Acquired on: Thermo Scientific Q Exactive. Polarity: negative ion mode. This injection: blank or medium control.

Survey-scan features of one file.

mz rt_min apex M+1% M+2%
378.177 2.40 3.0e5 - -
99.006 2.40 2.6e5 - -
134.047 2.40 2.6e5 - -
425.291 2.41 1.0e6 - -
395.244 2.41 9.0e5 - -
356.253 2.41 5.5e5 - -
365.233 2.41 4.3e5 - -
467.301 2.41 4.3e5 - -
313.181 2.41 3.6e5 - -
352.125 2.41 6.4e5 - -
259.191 2.41 5.6e5 - -
164.035 2.41 3.4e5 - -
180.067 2.41 3.3e5 - -
209.098 2.41 2.7e5 - -
149.010 2.42 1.1e6 - -
274.102 2.42 9.6e5 - -
443.338 2.42 3.1e5 - -
525.416 2.42 3.0e5 - -
511.401 2.42 5.0e5 - -
346.160 2.42 5.0e5 - -
197.155 2.42 4.9e5 - -
279.124 2.42 4.8e5 - -
177.040 2.42 4.3e5 - -
387.098 2.42 4.0e5 - -
247.083 2.42 3.3e5 - -
225.062 2.43 7.6e5 - -
267.197 2.43 6.7e5 - -
497.385 2.43 7.7e5 - -
309.207 2.43 5.8e5 - -
404.229 2.43 4.2e5 - -
583.187 2.44 7.8e5 - -
258.143 2.44 7.2e5 - -
152.035 2.44 5.3e5 - -
443.248 2.44 4.5e5 - -
386.300 2.44 4.1e5 - -
384.248 2.44 3.7e5 - -
539.395 2.44 3.6e5 - -
525.379 2.44 3.6e5 - -
270.208 2.44 3.6e5 - -
431.193 2.44 3.5e5 - -
284.123 2.44 3.1e5 - -
151.040 2.44 3.0e5 - -
194.082 2.44 3.3e5 - -
396.348 2.45 1.1e6 - -
317.197 2.45 4.7e5 - -
337.202 2.45 4.1e5 - -
267.103 2.45 4.0e5 - -
281.213 2.45 4.0e5 - -
256.091 2.45 3.6e5 - -
305.125 2.45 3.1e5 - -
166.040 2.46 9.8e5 - -
336.130 2.46 9.5e5 - -
285.244 2.46 9.5e5 - -
153.092 2.46 4.6e5 - -
469.208 2.46 3.2e5 - -
272.231 2.46 1.0e6 - -
272.159 2.46 5.2e5 - -
213.113 2.46 4.8e5 - -
265.181 2.46 4.4e5 - -
303.182 2.46 4.2e5 - -
141.056 2.46 4.0e5 - -
323.186 2.47 6.9e5 - -
166.044 2.47 4.1e5 - -
441.323 2.47 8.7e5 - -
213.041 2.47 8.5e5 - -
417.583 2.47 6.9e5 - -
411.203 2.47 5.5e5 - -
245.176 2.47 5.0e5 - -
613.506 2.48 1.1e6 38 -
203.056 2.48 1.1e6 - -
221.155 2.48 8.3e5 - -
191.071 2.48 7.4e5 - -
613.541 2.48 6.8e5 - -
611.453 2.48 6.3e5 - -
330.237 2.48 5.5e5 - -
291.124 2.48 4.4e5 - -
288.117 2.48 4.2e5 - -
373.046 2.48 6.1e5 - -
513.379 2.48 5.5e5 - -
471.297 2.49 1.0e6 - -
483.333 2.49 9.4e5 - -
353.233 2.49 9.3e5 - -
529.447 2.49 8.8e5 - -
297.047 2.49 8.6e5 - -
511.364 2.49 6.0e5 - -
497.349 2.49 5.9e5 - -
499.365 2.49 4.6e5 - -
286.174 2.49 4.5e5 - -
99.006 2.49 4.3e5 - -
203.093 2.49 4.2e5 - -
411.239 2.49 1.1e6 - -
411.275 2.49 8.1e5 - -
583.422 2.49 6.2e5 - -
371.066 2.49 5.6e5 - -
447.064 2.49 4.6e5 - -
381.229 2.50 1.0e6 - -
515.322 2.50 4.8e5 - -
469.317 2.50 1.0e6 - -
513.343 2.50 7.9e5 - -
457.317 2.50 7.9e5 - -
315.218 2.50 7.5e5 - -
527.359 2.50 6.8e5 - -
239.165 2.50 6.2e5 - -
511.328 2.50 5.4e5 - -
529.338 2.50 4.7e5 - -
471.333 2.51 9.5e5 - -
585.474 2.51 9.0e5 - -
431.338 2.51 6.1e5 - -
519.282 2.51 1.0e6 - -
171.030 2.51 7.6e5 - -
487.401 2.52 1.0e6 - -
501.416 2.52 8.1e5 - -
461.204 2.52 1.1e6 - -
241.057 2.52 1.1e6 - -
499.327 2.52 1.0e6 - -
243.051 2.52 8.8e5 - -
515.432 2.52 7.8e5 - -
425.254 2.52 7.7e5 - -
253.072 2.52 7.2e5 - -
455.266 2.53 1.1e6 - -
483.296 2.53 1.1e6 - -
503.286 2.53 1.0e6 - -
269.067 2.53 8.7e5 - -
453.249 2.53 7.8e5 - -
367.212 2.53 7.8e5 - -
309.098 2.53 7.0e5 - -
307.119 2.53 6.8e5 - -
224.028 2.53 6.8e5 - -
459.296 2.53 5.2e5 - -
353.197 2.53 1.1e6 - -
257.067 2.53 1.1e6 - -
455.302 2.53 9.6e5 - -
497.277 2.53 7.1e5 - -
475.328 2.53 7.0e5 - -
383.136 2.53 6.4e5 - -
423.239 2.53 5.5e5 - -
400.242 2.53 5.2e5 - -
485.312 2.54 9.8e5 - -
287.078 2.54 7.5e5 - -
325.185 2.54 7.3e5 - -
723.596 2.54 6.3e5 - -
557.442 2.54 1.0e6 - -
411.312 2.54 1.0e6 - -
485.276 2.54 1.0e6 - -
443.301 2.54 7.6e5 - -
453.213 2.54 7.4e5 - -
387.275 2.54 7.3e5 - -
527.250 2.54 7.3e5 - -
100.737 2.54 6.6e5 - -
525.343 2.54 6.4e5 - -
428.338 2.55 8.9e5 - -
469.280 2.55 7.9e5 - -
217.108 2.55 7.9e5 - -
517.302 2.55 7.0e5 - -
497.239 2.55 6.1e5 - -
513.233 2.55 5.5e5 - -
422.167 2.55 5.3e5 - -
499.292 2.55 8.7e5 - -
323.114 2.55 8.6e5 - -
397.151 2.55 7.5e5 - -
372.276 2.55 6.9e5 - -
300.117 2.56 1.1e6 - -
311.169 2.56 9.9e5 - -
277.108 2.56 9.2e5 - -
415.307 2.56 8.6e5 - -
337.130 2.56 8.4e5 - -
487.291 2.56 8.3e5 - -
439.270 2.56 7.9e5 - -
179.038 2.56 7.9e5 - -
197.046 2.56 7.3e5 - -
587.307 2.56 6.5e5 - -
527.286 2.56 5.9e5 - -
136.991 2.56 1.1e6 - -
529.266 2.56 1.1e6 - -
367.140 2.56 1.0e6 - -
193.051 2.56 1.0e6 - -
345.119 2.56 1.0e6 - -
501.308 2.56 9.9e5 - -
469.245 2.56 9.9e5 - -
353.125 2.56 9.7e5 - -
223.134 2.56 9.3e5 - -
441.176 2.56 8.4e5 - -
115.921 2.56 8.3e5 - -
265.108 2.56 7.8e5 - -
439.307 2.56 7.4e5 - -
395.208 2.56 7.2e5 - -
99.006 2.56 7.1e5 - -
358.305 2.56 6.5e5 - -
401.255 2.57 1.1e6 - -
513.271 2.57 1.1e6 - -
359.245 2.57 8.9e5 - -
395.171 2.57 8.7e5 - -
284.159 2.57 7.7e5 - -
261.135 2.57 5.8e5 - -
425.219 2.57 1.1e6 - -
418.049 2.57 1.0e6 - -
351.145 2.57 1.0e6 - -
483.260 2.57 8.0e5 - -
344.180 2.57 7.5e5 - -
547.276 2.57 7.2e5 - -
